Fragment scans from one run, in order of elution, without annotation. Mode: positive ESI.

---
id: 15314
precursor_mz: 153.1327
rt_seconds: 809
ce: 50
moz: [40.8209, 42.6980, 46.1346, 68.7694, 72.5672, 89.0975]
y: [0.087, 0.080, 0.115, 0.079, 0.083, 1.000]

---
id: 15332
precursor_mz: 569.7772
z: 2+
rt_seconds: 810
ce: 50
moz: [150.1839, 228.4066, 247.0720, 319.5056, 706.8931, 755.0245]
y: [0.155, 1.000, 0.199, 0.167, 0.198, 0.235]

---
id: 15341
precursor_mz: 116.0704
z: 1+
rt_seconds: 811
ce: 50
moz: [70.0650, 116.0704]
y: [1.000, 0.202]

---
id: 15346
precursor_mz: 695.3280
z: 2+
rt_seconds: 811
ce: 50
moz: [146.9843, 228.4003, 228.4325, 309.4380, 465.1990, 582.2994, 695.3305]
y: [0.073, 0.771, 1.000, 0.096, 0.100, 0.205, 0.288]

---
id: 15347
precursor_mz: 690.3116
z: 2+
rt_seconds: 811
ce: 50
moz: [143.0815, 228.4032, 228.4351, 285.1184, 454.2312, 883.5208]
y: [0.294, 1.000, 0.579, 0.210, 0.242, 0.269]

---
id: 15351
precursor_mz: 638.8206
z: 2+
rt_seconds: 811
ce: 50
moz: [181.2930, 228.4170, 313.9951, 342.5851, 398.6044, 441.0383]
y: [0.164, 1.000, 0.206, 0.194, 0.177, 0.218]

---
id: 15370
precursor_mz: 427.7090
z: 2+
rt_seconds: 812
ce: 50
moz: [127.0863, 131.2149, 147.1153, 155.0451, 228.4026, 228.4348, 347.5285, 483.1934, 554.2331, 611.2476]
y: [0.227, 0.233, 0.238, 0.376, 1.000, 0.731, 0.260, 0.497, 0.309, 0.306]

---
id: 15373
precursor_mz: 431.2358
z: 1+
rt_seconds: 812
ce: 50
moz: [70.0651, 84.0809, 101.0715, 112.0872, 169.1100, 431.2371]
y: [1.000, 0.253, 0.362, 0.360, 0.270, 0.355]

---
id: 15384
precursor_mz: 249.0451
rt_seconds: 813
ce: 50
moz: [56.0495, 57.9302, 74.0602, 77.0097, 77.0275, 84.0806, 124.0186, 145.8671, 146.8279, 155.9904]
y: [0.302, 0.274, 0.513, 0.859, 1.000, 0.347, 0.952, 0.359, 0.277, 0.450]

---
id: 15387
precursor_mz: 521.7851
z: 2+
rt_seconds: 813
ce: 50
moz: [129.1021, 228.4105, 246.7032, 317.4184, 469.5776, 641.8043, 655.6868]
y: [0.368, 1.000, 0.158, 0.204, 0.153, 0.162, 0.170]

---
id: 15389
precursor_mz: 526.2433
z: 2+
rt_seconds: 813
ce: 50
moz: [119.4405, 187.3270, 189.0882, 228.4153, 405.7212, 766.3539]
y: [0.220, 0.258, 0.444, 1.000, 0.224, 0.644]

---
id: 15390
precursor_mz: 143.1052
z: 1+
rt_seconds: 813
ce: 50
moz: [47.1683, 57.5538, 61.8333, 70.0653, 106.5612, 128.6286]
y: [0.811, 0.801, 0.663, 0.840, 1.000, 0.711]

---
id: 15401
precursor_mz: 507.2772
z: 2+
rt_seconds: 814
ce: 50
moz: [138.1189, 228.4073, 228.4391, 385.3684, 389.7489, 490.9953, 507.2772, 543.7473, 740.1956, 854.2483]
y: [0.128, 1.000, 0.316, 0.154, 0.140, 0.143, 0.249, 0.159, 0.150, 0.152]

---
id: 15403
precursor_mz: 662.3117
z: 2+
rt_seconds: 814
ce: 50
moz: [143.0817, 181.2492, 187.1077, 228.4229, 234.6261, 259.7536, 534.1733]
y: [0.437, 0.304, 0.337, 1.000, 0.288, 0.340, 0.337]

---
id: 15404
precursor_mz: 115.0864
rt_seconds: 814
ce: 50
moz: [47.0233, 70.0650, 97.0758, 115.0871]
y: [0.027, 1.000, 0.028, 0.099]

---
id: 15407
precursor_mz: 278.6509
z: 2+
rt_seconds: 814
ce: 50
moz: [64.7260, 70.0650, 94.7412, 99.7463, 120.0820, 126.0908, 153.0661, 195.0768, 228.4178, 504.4553]
y: [0.121, 0.428, 0.141, 0.113, 0.161, 0.114, 0.136, 0.149, 1.000, 0.122]

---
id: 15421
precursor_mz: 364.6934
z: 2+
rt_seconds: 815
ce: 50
moz: [86.0600, 94.7687, 96.0813, 228.4020, 228.4341]
y: [0.578, 0.224, 0.341, 1.000, 0.765]

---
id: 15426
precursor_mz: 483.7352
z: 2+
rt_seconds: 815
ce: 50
moz: [149.0007, 161.4767, 186.1570, 188.7159, 228.3871, 228.4319, 228.4515, 389.5429, 544.9018, 624.5948]
y: [0.420, 0.388, 0.394, 0.435, 0.574, 1.000, 0.391, 0.419, 0.413, 0.427]

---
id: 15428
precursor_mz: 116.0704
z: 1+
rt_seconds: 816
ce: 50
moz: [70.0650, 116.0705]
y: [1.000, 0.195]

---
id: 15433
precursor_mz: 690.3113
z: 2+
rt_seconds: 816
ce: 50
moz: [143.0814, 171.0760, 187.1081, 228.4171, 305.6290, 341.2882, 419.5117, 454.2271, 486.8458, 756.3253]
y: [0.171, 0.195, 0.289, 1.000, 0.113, 0.103, 0.122, 0.126, 0.108, 0.177]

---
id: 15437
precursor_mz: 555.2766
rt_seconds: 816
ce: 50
moz: [70.0650, 80.1045, 84.0808, 110.0713, 129.1033, 156.0770, 432.8757, 440.9315, 538.1354]
y: [0.683, 0.281, 0.647, 1.000, 0.276, 0.668, 0.267, 0.311, 0.265]

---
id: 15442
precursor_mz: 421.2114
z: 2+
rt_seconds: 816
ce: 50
moz: [130.1407, 170.5156, 197.4732, 228.4090, 297.4120, 338.1529, 705.8970]
y: [0.244, 0.189, 0.210, 1.000, 0.211, 0.221, 0.199]

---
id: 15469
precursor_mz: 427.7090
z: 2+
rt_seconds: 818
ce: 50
moz: [94.5244, 112.0872, 115.0867, 155.0450, 228.4056, 228.4360, 411.2118, 427.7136, 483.1946, 611.2561]
y: [0.263, 0.225, 0.267, 0.353, 1.000, 0.385, 0.237, 0.232, 0.743, 0.537]

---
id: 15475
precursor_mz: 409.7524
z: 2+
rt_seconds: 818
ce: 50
moz: [86.0965, 93.6337, 129.1023, 203.1028, 228.4081, 361.3979, 403.5870, 698.0417]
y: [0.173, 0.139, 0.451, 0.207, 1.000, 0.138, 0.170, 0.145]

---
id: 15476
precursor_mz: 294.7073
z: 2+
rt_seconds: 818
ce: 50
moz: [72.0806, 84.0805, 86.0965, 91.0215, 129.1021, 145.6861, 215.1186, 228.4177, 232.0606, 507.2048]
y: [0.958, 0.777, 0.506, 0.171, 0.735, 0.160, 0.183, 1.000, 0.190, 0.180]

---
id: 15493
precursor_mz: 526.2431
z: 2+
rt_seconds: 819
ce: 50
moz: [110.0714, 178.1347, 199.8364, 228.4094, 286.5403, 492.9590, 848.8762]
y: [1.000, 0.359, 0.283, 0.929, 0.290, 0.299, 0.314]

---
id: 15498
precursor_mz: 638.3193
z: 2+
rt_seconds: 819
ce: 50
moz: [228.3817, 228.3976, 228.4373, 228.4465]
y: [1.000, 0.878, 0.782, 0.964]

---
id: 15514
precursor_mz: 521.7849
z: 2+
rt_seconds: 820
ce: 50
moz: [129.1022, 155.6884, 228.4070, 293.4592, 417.5394, 594.9546, 835.1198]
y: [0.368, 0.180, 1.000, 0.180, 0.186, 0.195, 0.202]

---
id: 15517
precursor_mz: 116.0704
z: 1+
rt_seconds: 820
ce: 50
moz: [70.0650, 116.0705]
y: [1.000, 0.188]

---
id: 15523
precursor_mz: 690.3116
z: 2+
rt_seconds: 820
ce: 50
moz: [174.7074, 187.1077, 228.4046, 228.4355, 247.8185, 333.9851, 844.2373]
y: [0.322, 0.506, 1.000, 0.686, 0.373, 0.352, 0.344]

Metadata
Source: Escherichia coli
MS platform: Thermo Orbitrap Exploris 240
Sample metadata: strain: clinical isolate; material: culture supernatant; time: 4 h; dose: 4x MIC
Dataset: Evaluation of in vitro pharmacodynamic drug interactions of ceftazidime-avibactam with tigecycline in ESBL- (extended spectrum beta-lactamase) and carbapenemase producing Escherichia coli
